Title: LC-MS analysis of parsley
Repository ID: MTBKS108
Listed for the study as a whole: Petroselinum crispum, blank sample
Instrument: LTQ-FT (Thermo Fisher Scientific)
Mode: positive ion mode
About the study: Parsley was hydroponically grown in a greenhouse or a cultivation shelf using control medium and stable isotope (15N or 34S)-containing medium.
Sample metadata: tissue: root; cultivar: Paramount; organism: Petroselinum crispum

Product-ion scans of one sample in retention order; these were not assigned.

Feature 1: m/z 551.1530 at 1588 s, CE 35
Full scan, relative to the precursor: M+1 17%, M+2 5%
260.086/0.11  389.137/1.00  533.151/0.06

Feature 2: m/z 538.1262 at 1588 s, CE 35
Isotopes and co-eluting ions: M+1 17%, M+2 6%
306.135/0.09  317.036/0.04  334.072/1.00  409.172/0.84  520.184/0.12

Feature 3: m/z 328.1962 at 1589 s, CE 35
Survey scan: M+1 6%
102.994/0.11  120.969/1.00  239.119/0.05  271.249/0.07  283.076/0.15  285.316/0.05  286.937/0.19  309.992/0.34  310.682/0.10  316.714/0.10

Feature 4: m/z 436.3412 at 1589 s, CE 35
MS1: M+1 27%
133.869/0.07  274.061/0.14  391.061/1.00  418.088/0.15

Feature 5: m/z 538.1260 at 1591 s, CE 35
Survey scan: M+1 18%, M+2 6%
231.139/0.04  306.052/0.09  317.157/0.04  334.095/1.00  409.135/0.88  520.148/0.16

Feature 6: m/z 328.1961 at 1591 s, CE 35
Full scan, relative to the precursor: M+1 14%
103.011/0.06  120.948/1.00  252.124/0.04  283.279/0.07  284.220/0.05  287.114/0.07  292.116/0.06  310.348/0.32

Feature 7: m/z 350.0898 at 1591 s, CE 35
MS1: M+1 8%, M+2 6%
169.935/0.13  188.038/1.00

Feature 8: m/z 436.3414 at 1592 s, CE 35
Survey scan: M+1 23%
274.023/0.13  390.365/0.24  391.131/1.00  418.105/0.13

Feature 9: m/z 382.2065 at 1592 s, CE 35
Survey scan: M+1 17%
148.883/0.14  167.073/1.00  213.120/0.26  292.228/0.18  292.993/0.31  307.320/0.25  310.081/0.13  311.172/0.19  346.986/0.46  364.186/0.62

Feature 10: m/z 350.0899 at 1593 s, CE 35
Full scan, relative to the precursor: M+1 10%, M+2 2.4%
169.986/0.12  187.982/1.00

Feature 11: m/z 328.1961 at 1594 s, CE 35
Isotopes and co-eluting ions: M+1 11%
102.991/0.05  120.988/1.00  239.064/0.04  287.114/0.11  306.974/0.07  310.151/0.27  318.857/0.06  319.976/0.05

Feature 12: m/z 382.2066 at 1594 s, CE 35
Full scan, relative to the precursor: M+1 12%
148.925/0.22  167.134/1.00  213.168/0.18  292.946/0.12  306.830/0.09  321.720/0.06  336.265/0.08  346.970/0.43  363.221/0.10  364.364/0.33
